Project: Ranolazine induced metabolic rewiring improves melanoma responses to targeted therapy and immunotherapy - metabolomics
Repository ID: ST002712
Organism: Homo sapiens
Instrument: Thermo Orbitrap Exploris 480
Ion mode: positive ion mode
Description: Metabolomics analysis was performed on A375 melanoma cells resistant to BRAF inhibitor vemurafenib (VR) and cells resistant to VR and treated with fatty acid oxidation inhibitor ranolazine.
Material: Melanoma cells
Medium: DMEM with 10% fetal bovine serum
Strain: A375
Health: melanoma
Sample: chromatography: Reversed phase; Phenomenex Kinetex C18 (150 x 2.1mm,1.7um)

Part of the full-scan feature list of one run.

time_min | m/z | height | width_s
1.30 | 265.253 | 6.6e4 | 70
1.31 | 110.522 | 7.2e4 | 14
1.31 | 129.102 | 5.8e4 | 68
1.31 | 224.063 | 5.3e4 | 48
1.31 | 85.065 | 5.3e4 | 21
1.32 | 88.023 | 4.8e4 | 2
1.32 | 165.983 | 6.9e4 | 52
1.32 | 239.237 | 5.5e4 | 56
1.33 | 145.035 | 1.1e5 | 48
1.34 | 70.013 | 7.1e5 | 52
1.34 | 280.961 | 4.7e4 | 29
1.35 | 223.064 | 2.9e5 | 51
1.35 | 159.102 | 4.3e4 | 15
1.35 | 119.086 | 7.9e5 | 58
1.35 | 126.055 | 5.0e4 | 64
1.36 | 115.050 | 4.6e4 | 60
1.36 | 87.092 | 1.1e5 | 62
1.37 | 117.066 | 6.0e4 | 74
1.37 | 77.999 | 1.2e5 | 54
1.37 | 132.004 | 7.6e4 | 55
1.38 | 150.014 | 8.3e4 | 52
1.38 | 88.023 | 5.7e4 | 3
1.38 | 186.076 | 4.7e4 | 40
1.38 | 115.039 | 7.9e4 | 65
1.38 | 143.034 | 7.9e4 | 71
1.38 | 250.612 | 5.4e4 | 21
1.39 | 297.082 | 9.3e5 | 51
1.39 | 281.051 | 8.5e4 | 49
1.39 | 76.039 | 5.1e5 | 76
1.39 | 90.008 | 9.5e4 | 2
1.40 | 87.081 | 3.0e5 | 47
1.40 | 79.018 | 5.2e5 | 51
1.40 | 99.014 | 1.1e5 | 6
1.41 | 99.044 | 9.3e4 | 63
1.41 | 88.023 | 7.7e4 | 2
1.42 | 90.008 | 1.2e5 | 2
1.42 | 131.082 | 7.4e4 | 48
1.42 | 157.086 | 6.4e4 | 4
1.43 | 171.101 | 5.3e4 | 6
1.43 | 82.537 | 7.6e5 | 58
1.43 | 113.547 | 4.4e4 | 16
1.43 | 185.117 | 4.3e4 | 6
1.43 | 121.065 | 6.4e5 | 57
1.43 | 283.263 | 3.2e5 | 79
1.43 | 87.004 | 1.0e5 | 53
1.43 | 149.060 | 6.8e4 | 18
1.44 | 120.081 | 9.1e5 | 23
1.44 | 88.023 | 4.3e4 | 1
1.45 | 129.066 | 9.0e4 | 65
1.45 | 225.185 | 4.9e4 | 67
1.46 | 256.235 | 5.2e4 | 68
1.46 | 97.991 | 4.7e4 | 57
1.46 | 88.023 | 6.4e4 | 1
1.46 | 213.185 | 5.5e4 | 67
1.47 | 99.014 | 1.1e5 | 3
1.47 | 101.096 | 1.3e5 | 52
1.47 | 171.993 | 1.2e5 | 51
1.47 | 135.081 | 8.8e4 | 60
1.47 | 71.029 | 5.8e4 | 21
1.47 | 91.054 | 4.5e4 | 54
1.47 | 171.101 | 4.3e4 | 6
1.48 | 299.062 | 2.2e5 | 50
1.48 | 298.082 | 1.7e5 | 49
1.48 | 73.065 | 8.0e4 | 48
1.48 | 159.006 | 5.9e4 | 34
1.48 | 157.086 | 5.0e4 | 2
1.48 | 90.008 | 1.0e5 | 2
1.48 | 113.060 | 8.0e4 | 68
1.48 | 110.522 | 6.1e4 | 3
1.49 | 88.023 | 5.0e4 | 4
1.50 | 84.028 | 5.4e4 | 47
1.50 | 93.034 | 8.1e4 | 28
1.51 | 151.035 | 1.1e5 | 59
1.51 | 99.034 | 5.2e4 | 7
1.51 | 99.014 | 1.4e5 | 2
1.52 | 156.066 | 4.5e4 | 62
1.52 | 159.102 | 4.4e4 | 4
1.52 | 157.086 | 5.1e4 | 4
1.52 | 143.040 | 1.9e5 | 41
1.52 | 176.013 | 1.4e5 | 40
1.52 | 159.969 | 1.2e5 | 58
1.52 | 120.024 | 1.1e5 | 34
1.52 | 207.985 | 1.1e5 | 23
1.52 | 143.997 | 7.2e4 | 51
1.52 | 173.030 | 6.3e4 | 36
1.53 | 90.008 | 1.0e5 | 2
1.53 | 236.939 | 4.9e4 | 27
1.53 | 88.023 | 4.9e4 | 4
1.54 | 130.008 | 2.2e5 | 42
1.54 | 299.079 | 1.2e5 | 50
1.54 | 103.039 | 6.6e4 | 52
1.56 | 99.531 | 2.1e5 | 57
1.57 | 99.014 | 1.1e5 | 6
1.57 | 198.001 | 6.9e4 | 19
1.57 | 148.977 | 6.1e4 | 42
1.57 | 90.008 | 9.8e4 | 3
1.57 | 88.023 | 5.0e4 | 3
1.58 | 148.019 | 9.3e4 | 40
1.59 | 110.522 | 5.6e4 | 7
1.59 | 90.008 | 9.0e4 | 2
1.59 | 156.966 | 5.8e4 | 44
1.60 | 371.101 | 5.7e4 | 53
1.60 | 139.982 | 4.8e4 | 32
1.61 | 88.023 | 5.2e4 | 2
1.61 | 171.102 | 4.7e4 | 8
1.61 | 162.998 | 6.2e4 | 33
1.61 | 83.086 | 7.3e4 | 56
1.65 | 90.008 | 1.1e5 | 2
1.65 | 267.232 | 5.3e4 | 67
1.66 | 102.128 | 1.1e5 | 8
1.66 | 186.993 | 7.1e4 | 33
1.67 | 131.118 | 8.8e5 | 61
1.68 | 145.050 | 3.9e5 | 65
1.68 | 308.091 | 8.4e4 | 6
1.68 | 157.122 | 7.1e4 | 76
1.68 | 171.102 | 6.0e4 | 8
1.69 | 227.410 | 7.0e4 | 8
1.70 | 158.961 | 8.7e5 | 50
1.70 | 176.972 | 1.2e5 | 39
1.72 | 210.113 | 8.3e4 | 2
1.72 | 186.956 | 3.4e5 | 42
1.72 | 114.972 | 5.1e4 | 48
1.72 | 403.218 | 5.0e4 | 11
1.73 | 242.100 | 7.2e5 | 2
1.73 | 173.078 | 2.8e5 | 2
1.73 | 247.167 | 1.3e5 | 1
1.73 | 202.107 | 7.1e4 | 2
1.73 | 151.096 | 6.6e4 | 8
1.73 | 122.097 | 1.2e5 | 2
1.73 | 178.123 | 9.2e4 | 2
1.73 | 110.522 | 7.8e4 | 3
1.73 | 158.036 | 4.7e4 | 2
1.74 | 184.058 | 1.2e5 | 5
1.74 | 99.014 | 1.2e5 | 4
1.74 | 638.807 | 4.5e4 | 1
1.74 | 194.118 | 7.1e4 | 2
1.75 | 166.086 | 4.5e5 | 2
1.75 | 217.105 | 8.5e5 | 1
1.75 | 195.123 | 4.9e5 | 1
1.75 | 240.181 | 8.6e4 | 2
1.75 | 247.129 | 5.5e4 | 1
1.75 | 120.081 | 4.4e4 | 2
1.75 | 94.045 | 2.7e5 | 64
1.75 | 417.549 | 1.7e5 | 1
1.75 | 99.014 | 1.1e5 | 2
1.75 | 222.113 | 4.9e4 | 15
1.76 | 229.155 | 3.0e5 | 2
1.76 | 231.084 | 1.3e5 | 1
1.76 | 110.522 | 8.9e4 | 2
1.76 | 128.071 | 7.5e4 | 74
1.76 | 118.050 | 5.4e4 | 30
1.76 | 146.118 | 2.6e5 | 2
1.76 | 348.070 | 1.7e5 | 2
1.76 | 439.101 | 1.5e5 | 1
1.76 | 102.536 | 5.6e4 | 9
1.77 | 261.131 | 8.5e5 | 1
1.77 | 227.079 | 3.4e5 | 1
1.77 | 256.175 | 2.5e5 | 1
1.77 | 607.323 | 1.7e5 | 1
1.77 | 170.060 | 1.7e5 | 1
1.77 | 284.207 | 1.4e5 | 1
1.77 | 99.014 | 1.3e5 | 4
1.77 | 90.008 | 1.3e5 | 7
1.77 | 786.165 | 8.3e4 | 2
1.77 | 285.298 | 7.9e4 | 74
1.77 | 295.165 | 6.2e4 | 1
1.77 | 224.128 | 5.6e4 | 11
1.77 | 294.993 | 5.0e4 | 1
1.77 | 159.092 | 5.0e5 | 1
1.77 | 261.144 | 4.6e5 | 1
1.77 | 146.060 | 2.8e5 | 1
1.77 | 206.094 | 2.4e5 | 1
1.77 | 275.110 | 2.4e5 | 1
1.77 | 231.170 | 1.8e5 | 1
1.77 | 227.408 | 1.4e5 | 5
1.77 | 130.065 | 1.3e5 | 1
1.77 | 441.189 | 1.1e5 | 14
1.77 | 231.120 | 9.3e4 | 1
1.77 | 328.233 | 6.7e4 | 1
1.77 | 144.081 | 6.7e4 | 1
1.77 | 152.107 | 4.8e4 | 13
1.77 | 121.966 | 4.7e4 | 2
1.77 | 272.230 | 4.7e4 | 4
1.78 | 300.202 | 4.5e5 | 1
1.78 | 305.157 | 3.6e5 | 1
1.78 | 283.175 | 3.0e5 | 2
1.78 | 229.137 | 1.1e5 | 2
1.78 | 244.154 | 9.2e4 | 1
1.78 | 203.091 | 8.0e4 | 1
1.78 | 263.139 | 7.4e4 | 2
1.78 | 103.050 | 5.3e4 | 69
1.78 | 100.076 | 5.2e5 | 95
1.78 | 99.081 | 2.0e5 | 3
1.78 | 319.136 | 1.4e5 | 1
1.78 | 111.039 | 1.2e5 | 2
1.78 | 314.181 | 8.7e4 | 2
1.78 | 295.129 | 8.4e4 | 1
1.78 | 155.070 | 8.1e4 | 29
1.78 | 197.128 | 8.0e4 | 1
1.79 | 344.228 | 6.4e5 | 1
1.79 | 157.084 | 6.0e5 | 2
1.79 | 327.201 | 2.6e5 | 1
1.79 | 349.183 | 2.5e5 | 1
1.79 | 158.096 | 1.8e5 | 18
1.79 | 180.102 | 1.7e5 | 1
1.79 | 316.212 | 1.2e5 | 2
1.79 | 246.170 | 5.0e5 | 1
1.79 | 135.102 | 4.1e5 | 2
1.79 | 227.089 | 1.6e5 | 2
1.79 | 358.207 | 1.4e5 | 1
1.79 | 363.163 | 9.2e4 | 1
1.79 | 388.254 | 5.8e5 | 1
1.79 | 245.186 | 4.1e5 | 1
1.79 | 272.186 | 2.5e5 | 1
1.79 | 371.228 | 1.9e5 | 1
1.79 | 534.647 | 1.9e5 | 2
1.79 | 393.210 | 1.8e5 | 1
1.79 | 691.028 | 1.6e5 | 1
1.79 | 110.522 | 1.5e5 | 2
1.79 | 225.109 | 1.1e5 | 4
1.79 | 401.237 | 1.0e5 | 1
1.79 | 401.488 | 9.9e4 | 1
1.79 | 183.099 | 7.4e4 | 2
1.79 | 245.099 | 6.3e4 | 2
1.79 | 201.110 | 6.0e4 | 3
1.80 | 432.280 | 4.8e5 | 1
1.80 | 219.113 | 4.3e5 | 1
1.80 | 130.159 | 4.2e5 | 1
1.80 | 437.236 | 1.4e5 | 1
1.80 | 415.254 | 1.3e5 | 1
1.80 | 254.102 | 1.1e5 | 1
1.80 | 402.233 | 1.1e5 | 1
1.80 | 196.094 | 1.0e5 | 1
1.80 | 299.146 | 8.9e4 | 2
1.80 | 334.222 | 7.5e4 | 1
1.80 | 227.175 | 6.0e4 | 3
1.80 | 271.118 | 8.0e5 | 1
1.80 | 288.144 | 7.4e5 | 1
1.80 | 183.086 | 4.6e5 | 1
1.80 | 190.090 | 4.1e5 | 1
1.80 | 476.307 | 3.9e5 | 1
1.80 | 210.135 | 3.3e5 | 1
1.80 | 289.162 | 2.5e5 | 1
1.80 | 192.069 | 2.3e5 | 1
1.80 | 202.086 | 1.9e5 | 1
1.80 | 451.831 | 1.5e5 | 1
1.80 | 156.102 | 1.4e5 | 34
1.80 | 279.170 | 1.3e5 | 1
1.80 | 886.449 | 1.3e5 | 1
1.80 | 174.112 | 1.1e5 | 2
1.80 | 90.008 | 1.0e5 | 2
1.80 | 144.066 | 1.0e5 | 20
1.80 | 316.175 | 9.3e4 | 1
1.80 | 459.280 | 9.3e4 | 1
1.80 | 525.288 | 9.1e4 | 1
1.80 | 446.260 | 8.4e4 | 1
1.80 | 173.081 | 7.3e4 | 10
1.80 | 107.049 | 6.5e4 | 1
1.80 | 359.149 | 6.1e4 | 3
1.81 | 335.106 | 8.3e5 | 2
1.81 | 257.100 | 5.5e5 | 2
1.81 | 129.055 | 5.0e5 | 2
1.81 | 147.065 | 4.4e5 | 1
1.81 | 309.073 | 3.6e5 | 2
1.81 | 520.333 | 2.5e5 | 1
1.81 | 253.107 | 2.0e5 | 1
1.81 | 217.107 | 1.7e5 | 2
1.81 | 220.118 | 1.4e5 | 1
1.81 | 183.535 | 1.4e5 | 1
1.81 | 695.325 | 1.3e5 | 1
1.81 | 115.075 | 1.3e5 | 8
1.81 | 157.013 | 1.2e5 | 78
1.81 | 111.044 | 1.2e5 | 2
1.81 | 267.180 | 1.1e5 | 1
1.81 | 481.262 | 1.0e5 | 1
1.81 | 318.227 | 8.4e4 | 1
1.81 | 222.079 | 7.4e4 | 1
1.81 | 361.014 | 7.1e4 | 1
1.81 | 370.034 | 6.8e4 | 1
1.81 | 503.306 | 6.8e4 | 1
1.81 | 490.286 | 6.3e4 | 1
1.81 | 260.022 | 6.2e4 | 1
1.81 | 367.136 | 5.6e4 | 1
1.81 | 179.064 | 4.8e4 | 67
1.81 | 153.127 | 4.7e4 | 7
1.81 | 84.081 | 3.7e5 | 30
1.81 | 144.102 | 1.9e5 | 77
1.81 | 190.107 | 1.8e5 | 1
1.81 | 564.359 | 1.8e5 | 1
1.81 | 259.154 | 9.9e4 | 68
1.81 | 172.097 | 6.1e4 | 2
1.81 | 232.154 | 5.8e4 | 2
1.81 | 91.054 | 5.8e4 | 2
1.81 | 309.095 | 5.1e4 | 2
1.81 | 195.100 | 4.3e4 | 5
1.82 | 114.091 | 3.6e5 | 2
1.82 | 459.257 | 2.9e5 | 2
1.82 | 110.522 | 1.6e5 | 2
1.82 | 608.385 | 1.5e5 | 1
1.82 | 263.098 | 1.0e5 | 2
1.82 | 652.412 | 8.2e4 | 1
1.82 | 287.113 | 7.3e4 | 1
1.82 | 370.735 | 7.1e4 | 1
1.82 | 311.110 | 5.5e4 | 5
1.82 | 151.075 | 5.3e4 | 34
1.82 | 117.091 | 4.5e4 | 4
1.82 | 193.143 | 2.0e5 | 2
1.82 | 160.170 | 1.5e5 | 2
1.82 | 189.148 | 1.2e5 | 2
1.82 | 437.275 | 1.2e5 | 2
1.82 | 401.262 | 9.4e4 | 1
1.82 | 481.400 | 8.6e4 | 2
1.82 | 419.264 | 7.2e4 | 2
1.82 | 357.236 | 7.1e4 | 1
1.82 | 229.105 | 6.1e4 | 3
1.82 | 91.039 | 5.6e4 | 2
1.82 | 260.186 | 5.6e4 | 2
1.82 | 152.107 | 4.6e4 | 1
1.83 | 180.099 | 2.8e5 | 5
1.83 | 231.123 | 1.8e5 | 2
1.83 | 141.091 | 1.5e5 | 81
1.83 | 239.175 | 1.5e5 | 2
1.83 | 198.128 | 8.1e4 | 1
1.83 | 423.275 | 8.0e4 | 1
1.83 | 157.086 | 7.4e4 | 16
1.83 | 211.131 | 7.3e4 | 2
1.83 | 217.034 | 7.1e4 | 63
1.83 | 162.076 | 6.8e4 | 18
1.83 | 453.344 | 5.8e4 | 1
1.83 | 251.089 | 5.2e4 | 2
1.83 | 170.118 | 6.3e5 | 2
1.83 | 210.110 | 5.4e5 | 2
1.83 | 188.128 | 3.0e5 | 2
1.83 | 149.023 | 2.7e5 | 3
1.83 | 171.138 | 2.3e5 | 2
1.83 | 185.081 | 1.2e5 | 10
1.83 | 239.089 | 1.2e5 | 2
1.83 | 213.109 | 1.1e5 | 2
1.83 | 167.034 | 5.2e4 | 3
1.83 | 234.134 | 5.1e4 | 2
1.84 | 363.238 | 5.8e5 | 3
1.84 | 309.131 | 2.8e5 | 2
1.84 | 267.120 | 1.7e5 | 3
1.84 | 153.091 | 1.3e5 | 10
1.84 | 182.190 | 1.2e5 | 1
1.84 | 297.131 | 1.1e5 | 4
1.84 | 223.094 | 1.1e5 | 3
1.84 | 304.175 | 1.0e5 | 3
1.84 | 199.097 | 9.6e4 | 4
1.84 | 181.086 | 8.1e4 | 3
1.84 | 269.172 | 8.0e4 | 2
1.84 | 185.117 | 7.7e4 | 5
1.84 | 125.060 | 6.7e4 | 6
1.84 | 417.212 | 4.9e4 | 29
1.84 | 371.131 | 4.9e4 | 1
1.84 | 213.142 | 7.1e5 | 2
1.84 | 218.211 | 4.9e5 | 2
1.84 | 174.185 | 3.8e5 | 1
1.84 | 113.096 | 3.0e5 | 2
1.84 | 183.102 | 2.9e5 | 4
1.84 | 171.099 | 2.5e5 | 2
1.84 | 281.136 | 9.8e4 | 8
1.84 | 187.096 | 9.7e4 | 9
1.84 | 331.139 | 7.8e4 | 1
1.84 | 281.175 | 7.2e4 | 1
1.84 | 119.528 | 7.0e4 | 4
1.84 | 239.126 | 6.5e4 | 7
1.84 | 237.170 | 5.8e4 | 1
1.84 | 347.204 | 5.5e4 | 1
1.84 | 332.207 | 5.3e4 | 4
1.84 | 149.117 | 5.2e4 | 1
1.84 | 211.096 | 5.1e4 | 7
1.84 | 295.115 | 5.0e5 | 2
1.84 | 385.220 | 3.8e5 | 2
1.84 | 353.157 | 2.3e5 | 2
1.84 | 123.117 | 1.5e5 | 2
1.84 | 246.170 | 1.2e5 | 2
1.84 | 268.152 | 1.1e5 | 1
1.84 | 209.078 | 1.0e5 | 3
1.84 | 318.191 | 9.8e4 | 2
1.84 | 127.075 | 9.4e4 | 77
1.84 | 123.081 | 7.5e4 | 12
1.84 | 348.202 | 7.1e4 | 2
1.84 | 331.175 | 7.0e4 | 2
1.84 | 309.206 | 6.9e4 | 2
1.84 | 307.115 | 4.5e4 | 3
1.85 | 290.160 | 2.9e5 | 2
1.85 | 345.227 | 2.6e5 | 2
1.85 | 216.196 | 2.2e5 | 1
1.85 | 73.065 | 2.0e5 | 3
1.85 | 102.092 | 1.2e5 | 7
1.85 | 253.141 | 1.1e5 | 3
1.85 | 380.264 | 1.0e5 | 1
1.85 | 291.196 | 1.0e5 | 2
1.85 | 327.217 | 7.7e4 | 2
1.85 | 243.123 | 6.3e4 | 5
1.85 | 239.164 | 5.8e4 | 2
1.85 | 362.254 | 5.5e4 | 1
1.85 | 158.118 | 6.8e5 | 82
1.85 | 204.123 | 5.4e5 | 2
